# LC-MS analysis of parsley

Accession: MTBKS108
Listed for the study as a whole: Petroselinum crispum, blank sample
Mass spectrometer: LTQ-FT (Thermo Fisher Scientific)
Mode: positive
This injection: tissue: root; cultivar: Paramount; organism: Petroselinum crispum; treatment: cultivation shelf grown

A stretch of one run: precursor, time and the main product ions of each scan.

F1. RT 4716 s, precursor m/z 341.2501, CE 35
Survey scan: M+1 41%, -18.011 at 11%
mz_values <- c(108.9753, 121.0289, 135.1050, 146.9581, 149.0984, 161.0696, 205.1732, 217.1488, 231.2284, 247.3085, 299.2978, 305.3585, 323.2312, 324.3476)
intensity_values <- c(29, 33, 49, 24, 29, 21, 21, 28, 20, 63, 22, 25, 999, 26)

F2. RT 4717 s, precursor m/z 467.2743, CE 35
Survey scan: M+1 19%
mz_values <- c(338.3899, 386.2906, 403.3093, 417.4011, 435.2932, 449.3003)
intensity_values <- c(21, 65, 929, 32, 999, 43)

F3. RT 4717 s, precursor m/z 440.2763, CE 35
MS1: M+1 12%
mz_values <- c(299.3028, 379.2420, 407.3472, 422.1947)
intensity_values <- c(588, 60, 52, 999)

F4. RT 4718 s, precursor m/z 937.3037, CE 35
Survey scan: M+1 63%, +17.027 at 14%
mz_values <- c(417.3840, 424.4930, 485.5040, 537.4931, 540.4338, 544.3437, 548.5850, 558.4705, 579.7533, 616.7037, 633.3988, 634.4427, 640.2426, 719.0146, 754.3914, 755.6258, 771.0911, 772.1149, 777.4763, 781.1613, 782.4056, 800.1431, 801.0723, 806.2747, 809.2462, 860.2236, 877.1302, 878.7441, 887.9115, 892.4020, 894.6568, 909.4909, 911.6496, 913.0818, 920.6180, 921.4674)
intensity_values <- c(289, 302, 280, 212, 235, 225, 537, 219, 381, 268, 225, 456, 288, 301, 428, 239, 265, 226, 248, 215, 737, 999, 209, 268, 385, 247, 325, 439, 211, 287, 826, 286, 261, 290, 282, 329)

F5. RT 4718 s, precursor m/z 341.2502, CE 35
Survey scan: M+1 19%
mz_values <- c(121.0733, 135.1186, 146.9892, 149.0870, 247.2835, 299.2453, 305.2668, 323.2333, 324.3461)
intensity_values <- c(32, 51, 35, 23, 62, 21, 42, 999, 26)

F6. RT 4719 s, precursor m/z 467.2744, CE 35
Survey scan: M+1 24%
mz_values <- c(386.3448, 403.2699, 417.2628, 418.3588, 435.2910, 449.1662)
intensity_values <- c(58, 841, 32, 24, 999, 36)

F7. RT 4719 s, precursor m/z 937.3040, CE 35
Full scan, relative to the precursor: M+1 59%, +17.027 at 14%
mz_values <- c(337.1604, 404.3726, 471.0380, 575.5820, 581.5856, 591.3342, 622.2591, 633.4289, 634.4047, 661.1717, 662.3175, 695.3526, 754.2136, 756.4369, 758.3972, 771.1314, 772.0165, 781.1966, 782.4142, 799.3919, 800.0646, 800.8194, 809.5386, 819.2166, 823.7183, 848.8168, 859.1770, 865.4682, 876.4769, 877.3400, 879.3795, 892.0889, 902.3532, 919.9948, 920.6229, 921.6635)
intensity_values <- c(406, 230, 289, 332, 304, 232, 518, 615, 946, 500, 595, 417, 471, 368, 332, 368, 703, 259, 230, 999, 880, 465, 230, 621, 291, 370, 443, 515, 864, 357, 384, 292, 458, 245, 746, 583)

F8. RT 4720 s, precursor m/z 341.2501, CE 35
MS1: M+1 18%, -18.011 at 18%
mz_values <- c(109.0313, 121.0769, 135.1115, 147.0993, 149.0679, 161.0312, 247.2895, 305.2991, 323.2592, 324.2977)
intensity_values <- c(21, 34, 48, 22, 22, 22, 61, 28, 999, 23)

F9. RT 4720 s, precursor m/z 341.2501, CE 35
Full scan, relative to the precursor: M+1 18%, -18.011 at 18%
mz_values <- c(247.2149, 307.2633, 314.3135, 324.3214, 325.3024)
intensity_values <- c(22, 38, 20, 147, 999)

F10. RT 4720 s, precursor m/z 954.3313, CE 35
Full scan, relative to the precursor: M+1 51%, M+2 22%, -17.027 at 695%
mz_values <- c(375.2894, 387.3183, 409.3612, 463.4172, 479.3112, 525.3959, 541.8771, 557.5275, 575.2726, 589.7281, 619.6292, 629.5599, 647.7018, 649.6663, 655.7365, 677.0510, 696.7144, 726.7160, 761.3792, 780.2680, 816.3187, 825.9627, 863.4492, 878.5585, 881.3953, 884.4799, 892.5842, 893.6320, 894.9374, 905.4936, 907.7314, 910.7755, 918.7123, 935.3181, 936.3884, 944.3211)
intensity_values <- c(256, 304, 232, 255, 303, 412, 351, 321, 263, 243, 477, 217, 464, 513, 316, 377, 262, 268, 712, 316, 463, 267, 636, 247, 348, 357, 319, 669, 399, 282, 238, 374, 237, 956, 999, 670)

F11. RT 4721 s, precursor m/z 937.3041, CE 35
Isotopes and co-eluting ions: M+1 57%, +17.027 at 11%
mz_values <- c(298.2442, 394.7719, 403.4442, 446.2859, 470.5280, 537.4577, 572.4456, 584.2771, 633.8097, 646.0877, 680.4549, 721.0609, 741.4929, 754.6355, 760.3423, 765.8759, 770.9406, 782.8362, 783.6330, 791.5228, 792.7863, 800.5458, 809.5947, 818.3842, 819.2377, 822.8353, 851.4103, 856.4197, 864.3440, 892.5584, 894.3664, 902.4651, 906.4975, 920.4454, 921.4629, 923.1214)
intensity_values <- c(221, 276, 268, 240, 163, 143, 226, 182, 289, 244, 184, 152, 180, 255, 187, 185, 146, 292, 135, 299, 383, 717, 458, 153, 367, 183, 147, 148, 203, 409, 375, 310, 225, 999, 603, 341)

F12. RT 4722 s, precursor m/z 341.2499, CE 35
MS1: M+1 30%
mz_values <- c(307.2658, 314.3613, 324.2643, 325.3019)
intensity_values <- c(35, 27, 137, 999)
